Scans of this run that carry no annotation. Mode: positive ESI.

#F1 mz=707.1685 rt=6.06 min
256.8159=289
284.8130=374
299.0634=249
307.9782=221
353.2780=323
356.0675=453
357.0708=725
358.0721=238
372.0980=283
429.0909=226
430.0933=363
447.1039=249
448.1225=351
470.8320=221
493.0012=232
692.7018=226
703.5601=244
707.1671=10000

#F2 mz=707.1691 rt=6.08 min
96.0814=360
184.8863=680
201.1038=494
212.8198=402
251.9699=360
287.0089=597
299.1562=381
356.0728=670
369.3451=391
373.1016=443
374.0862=381
431.0396=371
431.0861=443
445.1216=350
540.0985=464
559.5299=608
705.4456=422
707.1695=10000

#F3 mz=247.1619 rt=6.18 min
124.0638=553
124.0868=10000
125.0910=392
126.0854=403
129.9375=403
148.0909=1094
189.1130=1083
207.0954=380
207.1437=760
221.9161=426
236.8958=380
247.1643=714

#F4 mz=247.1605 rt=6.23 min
124.0883=10000
125.0918=1007
129.0391=315
206.1416=486

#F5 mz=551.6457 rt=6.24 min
210.9070=3784
216.9254=4054
226.9546=3648
268.2997=4324
283.2983=5000
298.3546=10000
341.8231=2567
343.7466=2971
365.2070=5000
385.1649=2567
386.1917=5133
447.0414=3243
466.6880=3648
468.6838=3784
489.6580=5270
546.5923=3917
548.4889=4054
549.4223=4863

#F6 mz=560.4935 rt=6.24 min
107.9681=8867
175.0342=7958
190.8764=8183
196.8653=7502
221.0521=7050
222.0466=7502
264.9015=8867
300.8243=8183
308.8910=5456
342.7767=6593
378.2958=9552
381.9743=7050
393.0678=8411
513.4757=6821
515.0711=7502
553.7378=5913
554.0425=8639
557.1439=10000

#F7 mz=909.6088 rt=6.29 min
124.0854=2123
190.9019=978
209.8987=1089
233.9563=1033
247.1705=10000
248.1701=1285
333.8039=1006
345.7792=1453
499.2665=1118
572.6838=922
608.2341=922
644.7032=1006
685.4467=1787
686.4331=922
699.5742=1118
842.6320=1033
866.8068=950
907.5884=1033

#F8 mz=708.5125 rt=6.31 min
82.9434=1146
243.9404=859
302.8098=978
306.8411=907
344.9461=907
378.9685=883
380.7282=883
383.1331=1432
439.2070=1719
440.1999=883
495.2750=3438
551.3187=1074
607.3990=5322
663.4539=10000
664.4691=6348
664.9642=907
665.4575=1002
708.5057=6704

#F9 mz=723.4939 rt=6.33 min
495.2623=352
607.3848=498
608.3961=423
663.4534=1020
664.4507=539
685.4374=10000
686.4364=3145
687.4408=492

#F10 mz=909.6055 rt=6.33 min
124.0872=4534
247.1674=10000
248.1659=2610
284.8107=1149
342.7692=1553
404.8954=1149
410.8623=1273
517.0626=1118
558.9150=1398
569.6519=1273
635.0125=1242
670.0833=1677
685.4282=4473
686.4484=1583
688.5242=1211
739.2999=1180
765.0742=1211
867.3107=2267

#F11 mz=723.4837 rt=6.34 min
607.3930=600
663.4503=1351
664.4591=485
685.4352=10000
686.4386=2612
687.4388=308

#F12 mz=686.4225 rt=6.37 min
88.8784=4225
138.9053=4365
184.0140=4506
184.8882=4506
214.0854=4787
263.7834=4225
284.8183=10000
362.3285=4787
401.7254=4787
547.4724=5068
548.6719=4646
550.7802=6197
558.6680=5494
585.7006=4365
634.2964=5354
671.3743=4365
681.5168=7040
683.4367=5494

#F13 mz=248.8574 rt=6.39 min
80.9486=1237
124.0880=10000
125.0923=2452
153.0014=704
207.1490=810
247.1588=1024

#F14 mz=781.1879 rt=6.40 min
123.1039=431
136.0532=463
223.0648=528
298.0790=420
299.0625=507
321.2951=377
357.0710=636
357.8885=420
372.1013=485
373.0946=787
374.0890=399
400.7368=722
402.7932=388
448.1227=496
496.2788=496
613.6216=420
734.7415=399
781.1855=10000

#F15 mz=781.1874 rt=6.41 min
299.0650=302
300.0582=323
338.8935=302
343.7633=287
355.0735=589
356.0656=294
357.0753=477
372.1010=470
401.7272=294
406.8202=280
431.0840=302
439.2082=323
444.8922=280
447.1235=358
649.7660=337
664.4589=337
743.2144=309
781.1873=10000

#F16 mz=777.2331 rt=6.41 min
184.0817=2164
207.0388=2126
223.0671=1791
281.0559=2351
284.8160=2576
341.0254=3545
355.0655=3247
369.1200=2126
371.1030=10000
373.0825=2761
429.0835=2015
430.0895=1940
432.7630=2015
444.8280=1493
445.1172=2837
446.1341=1604
483.0139=1567
504.0969=1642

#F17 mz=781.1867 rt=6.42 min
107.9701=593
124.0890=511
178.8828=378
299.0610=736
313.9392=542
317.0982=399
342.7808=583
355.0680=429
358.0627=511
364.2391=378
371.1037=532
507.6916=491
521.2852=378
570.6384=409
619.6382=388
738.8525=409
777.5389=511
781.1849=10000

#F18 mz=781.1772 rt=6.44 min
107.9676=1132
130.0965=1038
190.8971=1038
209.0718=1038
218.9204=1321
268.8177=1321
326.1739=1100
359.0134=1038
375.1010=1006
400.7258=1038
445.0635=1006
450.7391=1038
577.5170=1321
615.1130=1038
698.1684=1069
711.7775=1383
725.4139=1038
781.1885=10000

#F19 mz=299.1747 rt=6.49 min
90.9761=8495
115.9695=6997
182.0920=5248
184.8903=6997
257.2742=10000
282.2795=5749
283.2826=8000

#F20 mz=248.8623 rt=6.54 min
80.9478=2800
105.1139=786
124.0883=10000
125.0891=2310
141.9802=811
206.1418=1671

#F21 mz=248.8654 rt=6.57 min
80.0315=576
80.9481=2246
107.9659=517
124.0870=10000
165.1177=954
189.1152=457
190.9024=517
206.1390=795
209.1668=735
231.1488=497

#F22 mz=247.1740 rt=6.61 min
80.9480=963
124.0877=10000
125.0879=1133
129.9895=366
165.1124=874
206.1445=312
224.8657=321
245.1229=348

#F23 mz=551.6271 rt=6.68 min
190.9041=1481
206.8919=1166
243.9817=1301
284.8021=1345
329.0568=1211
329.1482=1166
349.9952=1345
391.7589=1301
402.0652=1345
435.9909=1211
487.9643=1436
495.2878=1481
525.8876=1615
529.6130=1749
531.6057=1794
549.2672=1345
549.5328=1166
551.6346=10000

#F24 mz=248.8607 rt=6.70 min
80.9483=1913
124.0874=10000
148.0892=822
149.0864=503
189.1266=503
206.1387=386
247.1664=2030

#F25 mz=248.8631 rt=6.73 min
80.9478=2112
124.0881=10000
125.0909=2318
189.1228=654
247.1651=430

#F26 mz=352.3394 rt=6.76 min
77.0439=1000
80.9472=1576
83.0876=1152
87.0653=1000
90.9721=939
99.0607=1182
105.0722=2000
127.0929=2759
135.0767=879
145.1046=1030
147.1236=848
268.0643=1212
283.8391=970
306.9401=1000
329.2592=1727
329.3225=10000
330.3288=1970
350.0425=879

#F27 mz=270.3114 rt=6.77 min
111.1177=10000
135.0026=4250
184.2090=5750
205.0550=6499

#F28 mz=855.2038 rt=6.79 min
184.8902=2076
223.0680=1907
225.0411=1780
272.8904=1653
281.0553=2585
336.0121=1610
356.0689=1737
358.0848=1737
371.1075=3347
372.1033=4448
374.0999=1653
375.0717=1737
419.8694=1823
431.0861=3813
661.7765=1653
851.2521=1991
853.2397=2246
855.2045=10000

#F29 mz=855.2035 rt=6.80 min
216.9227=699
223.0680=559
268.0080=876
297.0866=686
299.0612=826
301.0539=610
341.0161=813
355.0726=2783
356.0727=1346
357.0670=851
359.0274=813
361.0184=572
372.1046=673
445.1215=788
446.1158=699
521.7698=661
685.4286=712
855.2104=10000

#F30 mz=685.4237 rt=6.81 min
80.9478=6459
107.9720=7228
123.9474=4922
190.9014=10000
281.9781=5691
284.8178=5846
322.8718=6459
326.9372=5075
340.7845=5075
343.7741=6615
350.9284=4922
369.2783=5997
380.8376=4613
399.3078=6921
472.7483=4613
514.1639=4922
616.7798=4769
660.0232=4922

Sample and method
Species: Homo sapiens
Instrument: maXis
Preparation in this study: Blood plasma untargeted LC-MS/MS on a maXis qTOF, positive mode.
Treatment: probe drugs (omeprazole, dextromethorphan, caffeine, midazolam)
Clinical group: after antibiotics
Time: 030 min after dosing
Material: blood plasma
Method: LC-MS/MS positive mode maXis
Study: INN - Drug Metabolism Blood
